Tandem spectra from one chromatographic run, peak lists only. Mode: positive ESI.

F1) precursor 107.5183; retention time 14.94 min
86.0087 100
95.0144 86
87.0076 39
84.0148 28
98.0154 26
93.0224 16
88.9811 16
75.0119 15
85.0099 14
88.9527 14
77.0002 13
106.0132 13
96.0117 13
82.0011 12

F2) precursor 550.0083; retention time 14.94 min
526.9932 100
115.9602 27
527.4951 23
133.9701 14
527.9953 9
525.9942 7
538.5018 6
184.9536 5
113.9636 5
229.9214 4
539.0229 4

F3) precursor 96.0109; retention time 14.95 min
87.0062 100
96.0111 35
78.0009 20
86.0082 13
90.9502 5

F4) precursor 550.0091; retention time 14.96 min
526.9941 100
538.5021 92
527.4985 25
539.0045 24
115.9594 12
539.5012 11
133.9712 10
528.0008 8
537.5019 7
529.5070 6
525.9982 6
540.4937 5
526.4955 5

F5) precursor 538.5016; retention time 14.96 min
510.0035 100
519.0049 40
493.1240 22
498.5103 22
538.5034 20
493.0278 19
337.1781 17
475.1154 17
387.8813 14
395.4785 14
279.1377 13
399.8036 13
228.1761 13
493.4521 13

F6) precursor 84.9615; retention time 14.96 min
84.9609 100
79.9444 21
74.9370 9

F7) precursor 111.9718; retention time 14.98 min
87.0059 100
99.9493 26
96.0109 25
78.0010 18
90.9490 16
97.0116 10
88.0062 9
100.9447 7
99.0150 7
109.9450 5

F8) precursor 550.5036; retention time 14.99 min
526.9940 100
527.4943 35
133.9699 26
115.9606 26
247.9339 19
525.9954 9
74.9363 8
321.9271 7
527.9930 7
537.0012 7
250.9127 6
319.9374 6
185.9478 6
246.9274 5

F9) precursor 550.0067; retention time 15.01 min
526.9925 100
538.5042 91
539.0032 23
527.4948 22
539.5054 15
115.9603 11
527.9932 8
133.9707 5
525.9957 5
528.9932 5

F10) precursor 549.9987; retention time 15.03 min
538.4958 100
526.9894 81
538.9963 21
527.4874 19
527.9882 9
115.9587 8
74.9348 8
540.4954 7
525.9892 7
539.4916 6
517.9841 4
537.5026 4

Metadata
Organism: Mus musculus
MS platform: maXis
Study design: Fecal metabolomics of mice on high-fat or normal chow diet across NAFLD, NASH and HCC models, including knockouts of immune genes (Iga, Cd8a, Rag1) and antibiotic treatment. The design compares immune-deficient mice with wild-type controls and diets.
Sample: genotype: wild type; strain: C57Bl/6; extract: ethanol-water (9:1); treatment: high-fat diet; health: NASH, obesity, HCC; method: reverse phase C18, ESI positive, maXis Impact HD; time: 11 months; antibiotics: none; material: feces
Project: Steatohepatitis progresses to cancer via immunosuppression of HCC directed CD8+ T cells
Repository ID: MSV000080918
